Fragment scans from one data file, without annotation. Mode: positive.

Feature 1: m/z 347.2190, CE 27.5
strong (>30%): 347.219
weak (<5%): 210.088 92.214

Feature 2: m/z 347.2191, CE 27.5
strong (>30%): 347.219
weak (<5%): 261.146 59.897

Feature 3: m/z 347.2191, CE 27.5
strong (>30%): 347.219
weak (<5%): 252.220 142.108

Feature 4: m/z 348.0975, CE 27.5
strong (>30%): 348.098
weak (<5%): 333.073 321.087 320.103 318.086

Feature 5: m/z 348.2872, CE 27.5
strong (>30%): 348.287
weak (<5%): 136.062

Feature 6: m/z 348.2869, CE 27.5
strong (>30%): 348.288
medium (5-30%): 136.062
weak (<5%): 235.082 219.173 146.088 139.028 135.099

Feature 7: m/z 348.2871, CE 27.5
strong (>30%): 348.287
weak (<5%): 235.905 181.136 136.061 66.896 56.017 50.927

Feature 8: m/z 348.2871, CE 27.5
strong (>30%): 348.287
weak (<5%): 293.079 269.035 232.283 136.062

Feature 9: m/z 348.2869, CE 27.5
strong (>30%): 348.287
weak (<5%): 243.053 205.092 103.982 91.968 60.942

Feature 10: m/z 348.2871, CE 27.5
strong (>30%): 348.287
weak (<5%): 277.780 153.884

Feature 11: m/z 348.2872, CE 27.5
strong (>30%): 348.287
weak (<5%): 219.174 198.934 136.062

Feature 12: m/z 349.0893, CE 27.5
strong (>30%): 349.091 234.990
medium (5-30%): 303.053 277.001 253.001 216.981 203.052 188.071 158.974 147.044 146.061 86.097 84.056
weak (<5%): 331.050 205.098 186.969 174.132 173.128 170.060 155.045 137.060 132.958 126.067 120.082 85.029 84.081 72.082 70.066 60.045

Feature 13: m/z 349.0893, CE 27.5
strong (>30%): 349.091 234.990
medium (5-30%): 303.053 277.001 253.001 216.981 203.052 188.071 158.974 147.044 146.061 86.097 84.056
weak (<5%): 331.050 205.098 186.969 174.132 173.128 170.060 155.045 137.060 132.958 126.067 120.082 85.029 84.081 72.082 70.066 60.045

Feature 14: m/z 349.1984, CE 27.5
strong (>30%): 349.198
weak (<5%): 144.042 139.165 114.127 99.061

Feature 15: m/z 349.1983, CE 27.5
strong (>30%): 349.198
weak (<5%): 300.744 242.919 240.739 147.016 138.868 112.896 75.923

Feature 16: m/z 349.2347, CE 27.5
strong (>30%): 349.235
weak (<5%): 282.022 221.145 117.986 85.104

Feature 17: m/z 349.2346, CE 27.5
strong (>30%): 349.235
weak (<5%): 308.295 137.935 79.029 66.890 57.995

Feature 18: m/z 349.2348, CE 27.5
strong (>30%): 349.235
weak (<5%): 179.143 121.102 120.863 60.045

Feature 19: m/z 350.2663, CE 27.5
strong (>30%): 350.267
weak (<5%): 156.106 113.135 75.939 58.038 50.914

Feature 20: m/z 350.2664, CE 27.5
strong (>30%): 350.267
weak (<5%): 333.278 133.104 126.129 120.839 89.954 81.070 72.914 69.070

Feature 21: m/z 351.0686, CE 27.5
strong (>30%): 351.069
weak (<5%): 259.258 234.037 90.066 81.987 81.983 59.009

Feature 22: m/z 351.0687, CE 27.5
strong (>30%): 351.069
weak (<5%): 300.242 261.260 246.925 208.971 124.048 101.948

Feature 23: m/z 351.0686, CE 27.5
strong (>30%): 351.069
weak (<5%): 328.328 279.093 253.076 250.918 235.067 230.206 173.030 90.046 78.905

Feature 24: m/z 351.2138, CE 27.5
strong (>30%): 351.214
weak (<5%): 333.202 307.694 225.057 160.080 143.944 83.899

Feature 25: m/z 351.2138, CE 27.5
strong (>30%): 351.214
weak (<5%): 255.922 161.132 119.085 109.102 93.070 81.071 67.055 62.055

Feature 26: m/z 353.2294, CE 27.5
strong (>30%): 353.229

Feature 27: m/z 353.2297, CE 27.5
strong (>30%): 353.230
weak (<5%): 331.687 325.126 309.097 133.122 55.055

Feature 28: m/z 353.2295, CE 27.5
strong (>30%): 353.230
weak (<5%): 278.259 269.916 244.188 130.073 119.086 105.071 95.086 83.086 81.071 67.055

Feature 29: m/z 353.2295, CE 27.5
strong (>30%): 353.230
weak (<5%): 225.144 214.730 73.038

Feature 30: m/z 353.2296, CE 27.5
strong (>30%): 353.230
weak (<5%): 277.123 214.960

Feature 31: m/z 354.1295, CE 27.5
strong (>30%): 354.130 177.055 145.029 56.050
medium (5-30%): 135.077 132.044 118.050 72.045
weak (<5%): 194.081 178.050 110.072 84.081 70.066

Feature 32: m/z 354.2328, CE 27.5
strong (>30%): 354.231
weak (<5%): 326.101 294.241 198.149

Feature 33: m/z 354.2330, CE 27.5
strong (>30%): 354.231
weak (<5%): 347.181 326.101 325.724 294.242 198.148 177.127 93.070 67.055

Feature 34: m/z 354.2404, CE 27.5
strong (>30%): 354.240
weak (<5%): 169.160 161.161 140.040 133.102 108.089 107.086 95.086 81.070 80.991 67.055

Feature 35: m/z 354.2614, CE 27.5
strong (>30%): 354.261
weak (<5%): 241.806 215.967 120.891

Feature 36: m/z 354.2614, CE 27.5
strong (>30%): 354.263
weak (<5%): 254.178 205.831 151.192 122.003 118.137

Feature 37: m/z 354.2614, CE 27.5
strong (>30%): 354.262
weak (<5%): 336.257 294.243 276.233 217.881

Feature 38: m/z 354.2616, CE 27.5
strong (>30%): 354.262
medium (5-30%): 254.175 98.061
weak (<5%): 345.218 336.740 336.219 336.088 236.164 226.171 225.168 81.071

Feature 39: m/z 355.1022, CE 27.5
strong (>30%): 193.050
weak (<5%): 355.101

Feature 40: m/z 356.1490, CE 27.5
strong (>30%): 356.150 58.066
weak (<5%): 285.113 212.067

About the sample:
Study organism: Astragalus membranaceus
Acquired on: Q Exactive
Study: Reference metabolome of Astragalus membranaceus, several tissues, redundant spectra removed
